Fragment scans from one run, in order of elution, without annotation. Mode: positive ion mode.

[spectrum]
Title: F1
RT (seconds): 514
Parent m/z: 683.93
mz  RelativeIntensity
354.81  62
358.55  119
428.76  999
460.58  116
683.83  263

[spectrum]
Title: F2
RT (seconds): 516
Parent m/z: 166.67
mz  RelativeIntensity
74.64  62
106.82  106
119.98  155
120.95  96
121.83  150
123.01  39
123.84  40
134.46  146
138.95  42
148.74  666
149.71  57
151.39  39
152.21  160
166.83  999

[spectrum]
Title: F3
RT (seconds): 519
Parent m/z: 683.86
mz  RelativeIntensity
354.74  113
358.36  276
427.97  40
428.76  999
683.74  157

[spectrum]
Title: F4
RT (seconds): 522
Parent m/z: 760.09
mz  RelativeIntensity
280.77  329
298.47  999
299.52  664
300.53  413
358.34  238
359.56  156
428.71  329
429.69  298
430.75  323
502.62  549
503.74  751
504.72  776
741.58  130
759.86  359

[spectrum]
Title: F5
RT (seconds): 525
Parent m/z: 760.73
mz  RelativeIntensity
282.70  109
298.47  885
299.43  305
300.56  383
358.49  127
360.41  82
428.66  222
429.73  153
430.78  431
502.59  243
503.62  226
504.70  999
505.70  168
742.48  386

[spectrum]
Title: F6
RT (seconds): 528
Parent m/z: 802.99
mz  RelativeIntensity
256.15  312
413.05  999
573.94  345
671.47  148
679.98  349
729.21  269
739.20  422
783.54  583
785.14  610
802.80  210

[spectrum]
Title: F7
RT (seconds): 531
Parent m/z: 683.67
mz  RelativeIntensity
324.85  43
342.32  167
354.57  101
358.34  626
402.30  51
414.79  41
428.70  999
444.79  78
470.17  52
683.97  163

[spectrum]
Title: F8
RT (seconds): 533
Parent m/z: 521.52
mz  RelativeIntensity
298.88  54
300.48  64
332.80  59
351.05  200
383.20  48
395.53  398
397.05  66
409.57  999
499.30  55

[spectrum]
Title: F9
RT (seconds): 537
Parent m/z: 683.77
mz  RelativeIntensity
354.66  193
357.89  280
358.52  150
372.37  86
428.73  999
444.73  72
446.34  44
460.11  58
534.86  83
683.81  480

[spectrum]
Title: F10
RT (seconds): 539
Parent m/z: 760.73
mz  RelativeIntensity
280.79  157
282.43  138
298.45  905
299.43  270
300.38  498
358.58  203
359.48  153
428.70  255
429.78  303
430.73  416
502.77  346
503.82  543
504.82  999
742.61  194

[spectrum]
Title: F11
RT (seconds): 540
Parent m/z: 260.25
mz  RelativeIntensity
109.72  65
135.78  111
181.46  48
182.47  124
196.72  87
205.12  78
214.70  44
220.05  84
224.68  210
227.87  77
233.34  171
241.95  190
242.60  999
245.74  130

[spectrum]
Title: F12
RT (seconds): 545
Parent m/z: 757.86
mz  RelativeIntensity
266.85  100
280.92  82
282.44  100
296.99  87
298.49  999
312.27  58
354.75  138
358.44  348
372.62  41
414.94  65
428.69  526
502.68  790
757.87  55

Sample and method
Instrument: LCQ Advantage
Treatment: untreated
Run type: medium control
Data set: Biofilm inhibitor taurolithocholic acid alters colony morphology, specialized metabolism, and virulence of Pseudomonas aeruginosa
Keywords: Bile acids, biofilms, taurolithocholic acid
Accession: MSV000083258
